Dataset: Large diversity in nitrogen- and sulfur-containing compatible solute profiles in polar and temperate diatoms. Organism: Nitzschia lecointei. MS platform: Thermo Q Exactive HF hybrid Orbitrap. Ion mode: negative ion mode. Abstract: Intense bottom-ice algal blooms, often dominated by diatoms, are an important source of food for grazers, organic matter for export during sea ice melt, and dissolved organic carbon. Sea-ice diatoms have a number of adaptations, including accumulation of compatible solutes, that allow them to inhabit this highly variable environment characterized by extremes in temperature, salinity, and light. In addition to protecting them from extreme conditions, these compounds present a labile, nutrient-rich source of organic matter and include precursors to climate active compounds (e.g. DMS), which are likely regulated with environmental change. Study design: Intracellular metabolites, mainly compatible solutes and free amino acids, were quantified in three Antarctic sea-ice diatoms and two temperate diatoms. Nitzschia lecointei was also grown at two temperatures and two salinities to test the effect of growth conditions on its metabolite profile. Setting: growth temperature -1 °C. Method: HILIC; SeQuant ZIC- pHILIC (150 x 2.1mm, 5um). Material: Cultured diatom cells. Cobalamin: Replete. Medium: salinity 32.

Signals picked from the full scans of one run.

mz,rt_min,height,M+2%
61.005,12.30,2.6e5,-
154.947,12.30,1.4e5,-
256.068,12.31,3.0e5,-
214.080,12.31,2.7e5,-
193.035,12.31,1.6e5,-
143.107,12.33,1.7e5,-
115.075,12.33,1.4e5,-
198.078,12.34,2.4e5,-
160.051,12.34,1.8e5,-
161.046,12.34,1.7e5,-
201.078,12.34,1.7e5,-
172.062,12.34,1.7e5,-
187.062,12.34,1.6e5,-
100.039,12.34,1.3e5,-
87.019,12.34,1.1e5,-
171.011,12.36,1.9e5,-
60.974,12.36,1.3e5,-
146.024,12.36,1.2e5,-
131.035,12.38,6.4e5,-
118.040,12.38,6.0e5,-
130.040,12.38,5.8e5,-
157.051,12.38,4.9e5,-
90.009,12.38,2.7e5,-
503.162,12.38,2.6e5,-
116.024,12.38,1.9e5,-
89.013,12.38,1.6e5,-
202.073,12.38,1.5e5,-
173.046,12.38,1.2e5,-
135.055,12.38,8.7e4,-
61.027,12.39,2.9e5,-
91.021,12.39,1.2e5,-
121.028,12.41,7.0e5,-
60.869,12.41,6.9e5,-
214.081,12.42,1.9e5,-
115.039,12.42,1.5e5,-
399.047,12.42,1.5e5,-
134.960,12.44,1.3e5,-
111.055,12.46,2.3e5,-
121.040,12.46,2.0e5,-
237.124,12.46,1.8e5,-
146.071,12.46,1.7e5,-
97.040,12.46,1.6e5,-
96.056,12.46,1.4e5,-
72.992,12.46,1.3e5,-
101.060,12.46,1.3e5,-
61.006,12.47,1.6e5,-
61.115,12.49,7.0e5,-
227.484,12.49,1.9e5,-
87.044,12.49,1.2e5,-
188.954,12.49,1.1e5,-
112.998,12.50,1.4e5,-
116.933,12.50,1.1e5,-
103.003,12.54,3.4e5,-
154.946,12.54,1.4e5,-
148.961,12.55,2.4e5,-
227.481,12.55,2.2e5,-
92.024,12.57,7.0e5,-
82.029,12.57,6.7e5,-
136.051,12.57,6.2e5,-
81.045,12.57,5.5e5,-
122.035,12.57,5.2e5,-
110.035,12.57,4.1e5,-
95.024,12.57,3.9e5,-
97.040,12.57,2.9e5,-
202.073,12.57,1.6e5,-
90.009,12.57,1.6e5,-
137.035,12.57,1.1e5,-
100.003,12.57,8.6e4,-
246.930,12.58,9.5e4,-
115.003,12.60,2.0e5,-
101.060,12.60,8.5e4,-
346.056,12.62,1.4e5,-
156.942,12.63,1.8e5,-
148.952,12.63,7.2e4,-
283.043,12.65,1.6e5,-
60.869,12.66,5.8e5,-
237.125,12.66,1.3e5,-
85.028,12.66,9.6e4,-
261.073,12.68,3.3e5,-
180.958,12.70,2.5e5,-
172.976,12.70,2.0e5,-
134.981,12.70,1.5e5,-
116.933,12.70,8.5e4,-
123.901,12.71,1.8e5,-
272.924,12.71,1.5e5,-
133.984,12.71,1.3e5,-
163.062,12.73,4.8e5,-
132.983,12.73,3.9e5,-
108.019,12.73,2.8e5,-
146.071,12.73,2.7e5,-
144.056,12.73,2.2e5,-
173.046,12.73,2.0e5,-
161.046,12.73,2.0e5,-
339.904,12.73,1.3e5,-
133.059,12.73,1.1e5,-
87.044,12.73,1.1e5,-
61.004,12.75,2.9e5,-
138.019,12.75,9.1e4,-
133.040,12.76,1.7e5,-
72.008,12.76,1.4e5,-
190.073,12.76,1.4e5,-
190.974,12.76,1.2e5,-
171.067,12.78,6.4e5,-
105.045,12.78,5.8e5,-
121.051,12.78,5.7e5,-
118.040,12.78,5.6e5,-
120.056,12.78,5.0e5,-
130.040,12.78,4.7e5,-
157.051,12.78,4.2e5,-
140.965,12.78,2.5e5,-
177.078,12.78,2.5e5,-
149.046,12.78,2.4e5,-
162.066,12.78,2.2e5,-
172.062,12.78,2.1e5,-
216.089,12.78,1.7e5,-
225.089,12.78,1.6e5,-
206.952,12.78,1.4e5,-
119.024,12.78,1.3e5,-
136.051,12.79,6.4e5,-
148.051,12.79,6.1e5,-
82.040,12.79,5.8e5,-
131.035,12.79,5.1e5,-
123.055,12.79,4.7e5,-
65.997,12.79,4.6e5,-
134.035,12.79,4.3e5,-
107.024,12.79,4.1e5,-
121.040,12.79,2.7e5,-
61.004,12.79,2.7e5,-
96.008,12.79,1.6e5,-
101.060,12.79,1.1e5,-
134.046,12.81,2.1e5,-
90.009,12.81,1.5e5,-
137.940,12.81,7.6e4,-
60.957,12.83,2.3e5,-
333.060,12.84,5.6e5,-
61.017,12.86,6.0e5,-
146.045,12.87,1.4e5,-
61.001,12.90,6.6e5,-
322.045,12.90,1.3e5,-
134.071,12.90,1.1e5,-
261.060,12.92,5.7e5,-
260.063,12.92,3.0e5,-
200.986,12.92,2.5e5,-
84.008,12.92,1.2e5,-
66.009,12.93,5.2e5,-
243.049,12.93,3.7e5,-
437.129,12.93,3.1e5,-
125.035,12.93,3.0e5,-
189.078,12.93,2.5e5,-
93.008,12.93,1.9e5,-
137.035,12.93,1.7e5,-
131.035,12.95,5.5e5,-
90.009,12.95,3.3e5,-
437.115,12.95,3.0e5,-
147.067,12.95,2.6e5,-
451.123,12.95,2.3e5,-
214.081,12.95,2.2e5,-
144.056,12.95,1.9e5,-
187.062,12.95,1.9e5,-
116.024,12.95,1.8e5,-
160.051,12.95,1.8e5,-
173.082,12.95,1.7e5,-
108.056,12.95,1.4e5,-
61.017,12.96,5.0e5,-
114.935,12.96,2.1e5,-
96.969,12.96,1.2e5,-
60.979,12.98,2.5e5,-
242.053,12.98,2.4e5,-
119.060,12.98,1.2e5,-
61.005,12.99,2.2e5,-
75.993,13.01,2.1e5,-
665.215,13.01,1.5e5,-
180.957,13.03,1.0e5,-
206.952,13.03,9.0e4,-
88.003,13.04,1.2e5,-
116.927,13.06,6.3e5,-
60.957,13.06,2.6e5,-
237.125,13.06,1.5e5,-
76.990,13.07,2.3e5,-
157.012,13.09,9.7e4,-
565.048,13.10,2.7e5,-
118.941,13.10,8.5e4,-
130.040,13.12,4.8e5,-
241.012,13.12,3.3e5,-
339.904,13.12,1.6e5,-
198.078,13.12,1.4e5,-
61.010,13.13,1.4e5,-
179.056,13.15,4.4e5,-
108.019,13.15,3.5e5,-
111.055,13.15,3.1e5,-
138.066,13.15,2.7e5,-
172.062,13.15,2.3e5,-
144.056,13.15,1.8e5,-
173.083,13.15,1.8e5,-
115.075,13.15,1.4e5,-
85.028,13.15,9.8e4,-
302.147,13.18,5.0e5,-
273.157,13.18,3.0e5,-
115.039,13.18,1.5e5,-
84.008,13.18,1.1e5,-
